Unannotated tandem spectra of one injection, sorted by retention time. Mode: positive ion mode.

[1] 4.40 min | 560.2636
main peaks (above 15% of base peak): 314.9905 560.2624. other peaks (below 15%): 92.0579 109.0996 110.0735 185.0888 237.1553 268.1366 331.0846 359.3027 362.1115 397.0787 412.1041 515.2926.

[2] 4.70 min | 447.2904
main peaks (above 15% of base peak): 107.0908 143.0108 447.2884. other peaks (below 15%): 115.9627 131.0144 135.0564 213.0917 239.9492 264.9951 318.9046 331.2078 332.2266 350.9418 367.1944.

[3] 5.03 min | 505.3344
main peaks (above 15% of base peak): 316.9552 505.3352. other peaks (below 15%): 107.0641 123.0395 134.9640 176.9773 281.0583 284.1862 285.1085 301.9478 340.0936 347.0500 356.1634 498.0841.

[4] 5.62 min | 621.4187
main peaks (above 15% of base peak): 160.0172 164.9250 173.1325 403.0312 621.4192. other peaks (below 15%): 129.8613 181.1992 183.8715 268.9384 331.9465 337.2297 363.1645 451.0283 474.1609.

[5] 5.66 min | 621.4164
main peaks (above 15% of base peak): 621.4171. other peaks (below 15%): 128.0573 149.1004 153.0364 176.0318 274.9333 301.0675 358.3348 359.2649 361.0719 461.3230 519.0037 537.2393 586.2401.

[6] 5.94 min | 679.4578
main peaks (above 15% of base peak): 679.4594. other peaks (below 15%): 101.0803 249.1626 265.0466 319.1494 344.9237 378.8574 394.7172 408.0222 409.2759 492.9641 543.2179 544.8917 571.0440.

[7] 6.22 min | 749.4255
main peaks (above 15% of base peak): 437.1935 438.1913. other peaks (below 15%): 130.1036 159.9215 198.1269 208.9595 276.0784 303.0785 431.1153 438.2175 439.1868 441.7336 639.8760 659.2439.

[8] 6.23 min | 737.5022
main peaks (above 15% of base peak): 410.1095 437.1917 437.2750 612.9525 737.5046. other peaks (below 15%): 161.8631 231.0847 256.1681 296.0465 502.0543 552.5432 589.0890 703.1782 731.0868.

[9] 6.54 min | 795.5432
main peaks (above 15% of base peak): 184.0706 795.5421. other peaks (below 15%): 100.0934 125.0363 175.1257 178.1374 223.0895 389.1796 503.1987 558.0039 627.0129 645.0433 753.1901 769.2043.

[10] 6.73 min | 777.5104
main peaks (above 15% of base peak): 184.0742 269.1428 391.2477 392.2544 393.2617. other peaks (below 15%): 125.0076 156.0365 176.0636 254.1168 284.1328 313.2926 366.1486 409.2509 775.2596.

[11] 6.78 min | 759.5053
main peaks (above 15% of base peak): 104.1082 184.0726 317.3018 391.2446 392.2470 393.2551 486.2896. other peaks (below 15%): 226.0744 305.6653 365.2349 367.3121 389.2226 434.3485 458.8328.

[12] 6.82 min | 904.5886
main peaks (above 15% of base peak): 104.1095 459.2504 518.3204 519.3248. other peaks (below 15%): 184.0753 389.2278 412.0037 475.2694 496.3319 515.3157 518.4172 520.3267 522.3384 680.4869.

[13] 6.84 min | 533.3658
main peaks (above 15% of base peak): 140.0643 184.0734 293.1362 344.0868 388.2833 433.2812 471.2737 531.3406 533.3655. other peaks (below 15%): 65.8846 200.9547 283.1453 369.2049 388.1384.

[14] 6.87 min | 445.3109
main peaks (above 15% of base peak): 184.0831 445.3128. other peaks (below 15%): 155.0397 172.0797 173.1270 177.0329 197.1208 241.0683 243.1623 270.1520 385.1633 385.2375 419.1855 425.0898.

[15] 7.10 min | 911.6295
main peaks (above 15% of base peak): 115.0420 171.8062 184.0728 532.1516 786.4301 909.4102 909.5480 911.6228. other peaks (below 15%): 118.0982 449.2651 495.3112 508.3763 878.4229 909.0206.

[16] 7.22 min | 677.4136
main peaks (above 15% of base peak): 98.9910 184.0726 210.1166 349.2334 350.2368 621.0754 677.4055. other peaks (below 15%): 93.0219 185.0776 313.3352 353.1878 365.1953 575.7483 674.3050.

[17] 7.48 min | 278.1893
main peaks (above 15% of base peak): 121.0276 149.0231 205.1069. other peaks (below 15%): 91.0614 94.0349 107.0745 115.0538 117.0736 133.1001 150.0330 155.0572 191.0926 217.0946 218.1033.

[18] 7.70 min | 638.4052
main peaks (above 15% of base peak): 184.0731 341.3046 463.3366. other peaks (below 15%): 60.9186 80.9539 86.0967 125.0025 181.0760 185.0759 239.1125 280.0595 329.2030 345.2047 353.3255.

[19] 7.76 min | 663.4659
main peaks (above 15% of base peak): 124.1223 177.1044 184.0734 309.0775 366.2938 663.4656. other peaks (below 15%): 110.0632 184.1023 236.1432 283.9819 293.2074 331.2276 475.3558 553.1738.

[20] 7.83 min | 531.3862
main peaks (above 15% of base peak): 531.3848. other peaks (below 15%): 115.0293 173.0592 192.0055 223.0959 255.1288 271.1531 330.2274 339.2185 347.2171 420.2557 423.2521 473.3215 476.1020.

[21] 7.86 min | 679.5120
main peaks (above 15% of base peak): 184.0722 351.2501 352.2514. other peaks (below 15%): 109.0996 177.1306 192.0051 209.1404 255.0616 350.7033 350.8708 351.3067 353.2590 560.3872 677.4188.

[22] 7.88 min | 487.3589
main peaks (above 15% of base peak): 487.3561. other peaks (below 15%): 97.0990 147.0778 148.9642 212.0043 226.0561 235.1386 261.1415 263.1660 276.1965 366.6679 425.2690 468.4152 485.3029.

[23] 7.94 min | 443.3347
main peaks (above 15% of base peak): 443.3304. other peaks (below 15%): 131.1101 177.0119 216.9804 247.1652 265.0924 288.2119 333.2407 338.9073 339.2220 341.1909 357.1548 367.3128 441.2804.

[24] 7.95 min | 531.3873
main peaks (above 15% of base peak): 531.3845. other peaks (below 15%): 89.0055 115.0229 137.1007 138.1068 153.1153 157.1046 235.1242 263.0509 311.1852 330.1381 411.2858 457.2298 528.3892.

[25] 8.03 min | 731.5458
main peaks (above 15% of base peak): 184.0741 377.2685 378.2727. other peaks (below 15%): 56.0387 127.0609 183.2118 239.1283 348.1923 371.2310 372.8774 374.2528 377.2159 460.0657 551.3623.

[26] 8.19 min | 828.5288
main peaks (above 15% of base peak): 184.0739. other peaks (below 15%): 104.1043 125.0051 142.0258 151.1486 186.0784 205.1378 257.1419 490.1431 499.3885 523.3688 601.4302 812.5389 824.4357.

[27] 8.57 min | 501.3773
main peaks (above 15% of base peak): 501.3772. other peaks (below 15%): 83.0186 168.0724 223.0932 243.1691 247.2530 328.2270 334.0726 342.8347 356.2843 384.2052 415.2912 447.2625 459.2133.

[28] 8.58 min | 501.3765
main peaks (above 15% of base peak): 501.3747. other peaks (below 15%): 171.0854 184.0792 185.0108 223.0961 263.9449 307.1973 343.1990 344.1904 346.8471 347.2100 423.2197 460.2646 499.3859.

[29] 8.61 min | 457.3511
main peaks (above 15% of base peak): 457.3503. other peaks (below 15%): 97.1052 115.9628 163.9868 169.0477 203.0963 235.0175 261.1328 304.9607 337.2077 351.1730 353.2771 375.2759 381.2455.

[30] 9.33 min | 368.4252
main peaks (above 15% of base peak): 324.3216 368.4223. other peaks (below 15%): 79.0565 107.0843 111.0702 117.1103 137.1314 140.9662 163.1116 183.1899 184.8854 222.0954 240.2256 298.2381.

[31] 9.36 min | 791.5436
main peaks (above 15% of base peak): 184.0729. other peaks (below 15%): 102.1021 115.0824 185.0784 406.2577 605.5553 606.5511 649.5232 649.5922 650.5179 651.5321 788.5505 788.6211 791.5499.

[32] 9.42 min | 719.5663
main peaks (above 15% of base peak): 126.0517 184.0728 204.0823 359.2616 577.5159. other peaks (below 15%): 118.0330 121.1087 124.9992 185.0782 191.1765 225.1275 249.2594 364.2662 501.3578.

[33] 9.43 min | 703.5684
main peaks (above 15% of base peak): 184.0721 283.1710. other peaks (below 15%): 113.0568 206.8980 335.1509 339.2904 344.9932 350.6728 371.1617 573.3524 592.3964 615.3641 683.4590 700.4598.

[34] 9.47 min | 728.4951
main peaks (above 15% of base peak): 175.1346 184.0700 186.1254 229.1477 676.9571 685.4289 686.4364 726.5305. other peaks (below 15%): 87.0464 184.0790 203.1322 302.2059 471.7333 687.4442.

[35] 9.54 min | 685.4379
main peaks (above 15% of base peak): 685.4385. other peaks (below 15%): 130.9897 139.1180 143.0825 174.0572 184.0739 184.8896 203.8991 233.1626 340.2924 341.2318 581.2421 597.3987 598.4016.

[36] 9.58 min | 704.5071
main peaks (above 15% of base peak): 184.0738 663.4494 704.5049. other peaks (below 15%): 104.1046 108.0848 117.0924 135.0820 161.1356 175.1338 303.1445 445.3134 607.3871 658.3822 700.5344.

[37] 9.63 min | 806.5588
main peaks (above 15% of base peak): 184.0718. other peaks (below 15%): 86.0954 102.0616 114.9435 128.8545 185.0721 221.1365 321.0618 387.2793 435.2924 550.4166 667.5286 745.4620 806.5677.

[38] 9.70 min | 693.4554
main peaks (above 15% of base peak): 691.5038 693.4500. other peaks (below 15%): 149.1342 211.0909 216.1402 223.1338 249.0776 282.1419 505.3449 507.3716 592.3581 608.4705 663.4479 690.4692.

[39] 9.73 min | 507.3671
main peaks (above 15% of base peak): 507.3636. other peaks (below 15%): 152.1111 174.0833 195.1016 263.1220 282.2798 345.1646 368.2280 461.2600 463.1875 463.3116 505.2399 505.2870 505.4991.

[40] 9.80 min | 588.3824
main peaks (above 15% of base peak): 73.0139 588.3817. other peaks (below 15%): 138.0438 157.1257 177.1125 190.9029 215.1574 247.1934 403.9057 422.4960 445.1584 449.3506 450.3423 586.3712.

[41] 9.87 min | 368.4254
main peaks (above 15% of base peak): 324.3254 368.4250. other peaks (below 15%): 85.0997 139.1554 142.1423 149.1347 166.1578 184.0764 200.8505 205.1924 249.8476 284.2938 325.3262 349.3237.

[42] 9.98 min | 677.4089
main peaks (above 15% of base peak): 87.0468 115.0751 190.9017 405.3073 439.0805 439.2224 495.2623 551.3263 552.3356 607.3883 608.3937 663.4475 664.4635 677.4080.

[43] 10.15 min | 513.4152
main peaks (above 15% of base peak): 381.8036 426.7879 513.4130. other peaks (below 15%): 139.1132 199.0150 242.8434 292.1704 318.8304 343.1361 378.8194 457.2723 472.3963 487.3932 511.4019.

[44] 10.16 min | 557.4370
main peaks (above 15% of base peak): 221.0016 284.8080 355.0392 554.3529 557.4357. other peaks (below 15%): 158.9753 165.9246 201.1407 352.7980 357.2487 415.2339 467.2689 472.0810 554.8866.

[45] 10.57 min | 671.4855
main peaks (above 15% of base peak): 138.0319 211.0589 335.2255 375.2242 391.2561 418.2701 531.3863 553.3889 583.3958 584.4014 653.4734 654.4697 669.4307 671.4769.

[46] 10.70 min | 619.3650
main peaks (above 15% of base peak): 87.0465 109.0995 616.5768 617.4053 617.4497 619.3654. other peaks (below 15%): 291.2224 391.2766 417.2321 418.3698 429.1933 475.3072 561.5111 573.3661.

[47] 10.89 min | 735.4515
main peaks (above 15% of base peak): 90.9757 161.1376 184.8911 230.9813 256.0018 268.8201 351.1385 394.2350 568.1255 733.4881 735.4517. other peaks (below 15%): 184.0713 218.9254 665.5352.

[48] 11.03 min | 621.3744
main peaks (above 15% of base peak): 167.0938 313.1812 314.1840 553.3900 554.3891 555.4001 619.3651. other peaks (below 15%): 102.9433 182.8937 233.1737 261.0293 315.1805 594.4014 619.4258.

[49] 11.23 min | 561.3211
main peaks (above 15% of base peak): 111.0806 226.9472 281.2971 299.3065 329.1618 438.0215 485.3915 515.1732 515.3204 516.3379 536.3476 559.3794 559.5128 561.3271.

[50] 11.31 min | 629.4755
main peaks (above 15% of base peak): 134.0694 235.2060 250.9637 282.1487 357.2179 368.3299 378.1727 465.7995 503.2698 589.5123 612.7640 629.4741. other peaks (below 15%): 162.9952 337.2800.

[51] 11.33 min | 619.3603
main peaks (above 15% of base peak): 616.5771 617.3983 619.3595. other peaks (below 15%): 220.9885 273.1781 283.2907 307.0697 385.1770 431.7200 485.3580 515.2991 583.4492 584.9723 617.5068.

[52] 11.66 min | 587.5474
main peaks (above 15% of base peak): 216.9233 585.4423 587.5491. other peaks (below 15%): 147.0181 203.1332 312.9937 314.8681 369.2316 444.2863 453.2346 532.9913 555.8657 568.4211 585.5289.

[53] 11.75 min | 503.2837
main peaks (above 15% of base peak): 184.8936 457.2698 503.2862. other peaks (below 15%): 158.9605 162.0506 198.9985 233.0018 253.8796 289.1613 371.1598 400.2390 420.9655 458.2775 501.3344.

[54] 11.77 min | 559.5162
main peaks (above 15% of base peak): 515.3242 559.5131. other peaks (below 15%): 75.9403 162.9955 191.0342 216.9305 326.8340 344.1492 381.3148 457.2733 490.9893 536.3463 543.3667 557.4512.

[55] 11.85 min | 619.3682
main peaks (above 15% of base peak): 151.1540 162.0531 232.8925 264.2818 302.8052 423.2566 548.4395 616.5840 619.3666. other peaks (below 15%): 194.9643 218.9234 309.2599 365.2247 617.3855.

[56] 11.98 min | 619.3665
main peaks (above 15% of base peak): 619.3649. other peaks (below 15%): 162.9981 163.0362 191.1443 254.0535 355.1628 377.2425 398.1335 437.8862 445.1246 467.3162 561.3815 573.3575 617.5201.

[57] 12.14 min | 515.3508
main peaks (above 15% of base peak): 226.9472 327.2032 515.3497. other peaks (below 15%): 146.9115 148.9787 176.9609 244.0644 251.0042 288.9975 310.0418 325.1820 411.2922 471.3969 513.3785.

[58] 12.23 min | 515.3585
main peaks (above 15% of base peak): 90.9820 197.0518 243.0206 256.2661 274.2888 288.1587 513.4096 515.3561. other peaks (below 15%): 158.0248 174.9318 184.8884 194.0220 216.9283 343.2181.

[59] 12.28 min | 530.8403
main peaks (above 15% of base peak): 158.9667 162.0451 176.0688 200.9575 208.8962 226.9521 261.1165 264.9724 351.9554 370.9789 445.2541 487.3532 529.2599 530.8438.

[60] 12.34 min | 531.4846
main peaks (above 15% of base peak): 158.9630 162.0548 209.9918 376.9671 531.4810. other peaks (below 15%): 90.9833 134.0185 161.0190 169.0032 193.0170 235.0929 291.1882 324.8668 456.2893.

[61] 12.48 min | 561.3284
main peaks (above 15% of base peak): 90.9779 154.9979 179.0489 211.1839 281.2919 284.3105 384.7660 515.3264 540.7800 559.3819 559.5204 561.3266. other peaks (below 15%): 132.9855 216.9219.

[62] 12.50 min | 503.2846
main peaks (above 15% of base peak): 338.2683 457.2763 501.3864 503.2844. other peaks (below 15%): 64.0710 140.9081 176.0590 181.0072 228.9781 254.8725 275.1522 366.9789 411.3719 459.2824.

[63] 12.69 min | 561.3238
main peaks (above 15% of base peak): 559.3777 559.5131 561.3205. other peaks (below 15%): 73.9660 169.9448 176.0232 206.8966 457.2783 466.1541 469.3053 502.9695 515.4258 558.4997 559.4291.

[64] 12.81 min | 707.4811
main peaks (above 15% of base peak): 216.9173 325.2125 639.4925 640.4991 641.5026 705.4577. other peaks (below 15%): 218.9134 233.1796 255.1118 432.2001 507.1471 525.3481 536.2432 705.5015.

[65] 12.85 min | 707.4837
main peaks (above 15% of base peak): 225.1076 304.9957 639.4936 639.5842 640.4979 641.5184. other peaks (below 15%): 115.0767 158.9679 162.0479 200.9576 370.9566 374.2450 412.1815 640.5863.

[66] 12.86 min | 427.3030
main peaks (above 15% of base peak): 158.9629 425.3606 427.3029. other peaks (below 15%): 90.9723 135.0012 163.0693 184.8864 193.1228 199.9473 226.9512 243.0728 252.8701 325.3162 425.1357.

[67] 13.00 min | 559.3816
main peaks (above 15% of base peak): 515.3224 557.4474 559.3765. other peaks (below 15%): 197.0819 305.1829 327.2224 333.1788 437.1667 457.2843 473.2649 511.4151 516.3223 532.2112 553.1552.

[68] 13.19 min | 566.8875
main peaks (above 15% of base peak): 90.9777 158.9659 226.9505 310.3123 362.9203. other peaks (below 15%): 159.0002 159.1782 227.9555 282.2895 294.9368 311.2900 429.4658 431.0739 504.7743.

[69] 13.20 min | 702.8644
main peaks (above 15% of base peak): 158.9642 226.9523 294.9400 362.9294. other peaks (below 15%): 90.9767 159.9742 163.0005 192.9512 227.9615 228.9550 376.2736 430.9177 537.3855 642.5941.

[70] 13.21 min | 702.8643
main peaks (above 15% of base peak): 158.9641 226.9521 362.9280 430.9204. other peaks (below 15%): 145.9861 160.9693 184.0756 189.0861 191.0373 200.1161 242.9211 252.8797 294.9370 431.9231.

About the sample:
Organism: Mus musculus
Mass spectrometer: maXis
Preparation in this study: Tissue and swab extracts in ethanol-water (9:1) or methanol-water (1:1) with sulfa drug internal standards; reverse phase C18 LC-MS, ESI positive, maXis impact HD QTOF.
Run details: health: healthy; sex: female; extract: ethanol-water (9:1); genotype: germ free; method: extraction ethanol-water (9:1); C18 positive ESI
Project: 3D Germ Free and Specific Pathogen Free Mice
